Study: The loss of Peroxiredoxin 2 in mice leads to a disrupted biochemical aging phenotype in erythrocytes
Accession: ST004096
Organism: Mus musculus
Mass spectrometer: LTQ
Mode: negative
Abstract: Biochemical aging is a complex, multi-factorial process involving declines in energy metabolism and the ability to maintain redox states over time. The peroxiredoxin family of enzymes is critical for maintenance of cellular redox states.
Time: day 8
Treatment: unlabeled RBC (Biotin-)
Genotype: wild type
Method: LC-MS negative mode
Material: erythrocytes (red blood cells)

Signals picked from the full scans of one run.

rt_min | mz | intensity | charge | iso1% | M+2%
5.25 | 474.8 | 3.4e4 | - | - | -
5.25 | 443.2 | 2.6e4 | - | - | -
5.25 | 333.4 | 1.8e4 | 1 | 27 | -
5.25 | 454.4 | 1.7e4 | - | - | -
5.25 | 472.8 | 1.6e4 | - | - | -
5.26 | 326.8 | 3.7e4 | - | - | -
5.27 | 265.2 | 6.7e4 | - | - | -
5.27 | 297.3 | 5.5e4 | 1 | 26 | -
5.27 | 568.1 | 3.8e4 | 1 | 45 | -
5.27 | 296.4 | 2.3e4 | - | - | -
5.27 | 358.9 | 2.0e4 | - | - | -
5.28 | 582.0 | 4.3e4 | - | - | -
5.28 | 225.2 | 2.4e4 | - | - | -
5.28 | 250.4 | 1.7e4 | - | - | -
5.28 | 744.3 | 1.6e4 | - | - | -
5.29 | 213.2 | 4.3e7 | 1 | 12 | 1
5.29 | 426.9 | 2.8e6 | 1 | 33 | 4
5.29 | 426.3 | 8.1e5 | - | - | -
5.29 | 258.9 | 3.4e5 | 1 | 18 | 3
5.29 | 844.1 | 3.4e4 | 1 | 47 | -
5.29 | 561.3 | 3.3e4 | - | - | -
5.29 | 274.0 | 3.2e4 | - | - | -
5.29 | 274.9 | 3.1e4 | 1 | 19 | -
5.29 | 597.3 | 2.2e4 | - | - | -
5.29 | 449.3 | 2.1e4 | - | - | -
5.29 | 776.1 | 2.0e4 | - | - | -
5.29 | 777.1 | 1.9e4 | 1 | 40 | -
5.29 | 765.4 | 1.7e4 | - | - | -
5.29 | 114.2 | 1.6e4 | - | - | -
5.30 | 113.1 | 4.9e4 | - | - | -
5.30 | 834.1 | 3.3e4 | - | - | -
5.30 | 400.2 | 2.8e4 | - | - | -
5.30 | 410.4 | 2.8e4 | - | - | -
5.30 | 766.5 | 2.6e4 | - | - | -
5.30 | 791.5 | 2.1e4 | 1 | 62 | -
5.30 | 884.0 | 1.8e4 | - | - | -
5.30 | 532.3 | 1.7e4 | - | - | -
5.30 | 338.8 | 7.4e4 | - | - | -
5.30 | 299.3 | 6.5e4 | - | - | -
5.30 | 310.4 | 3.2e4 | - | - | -
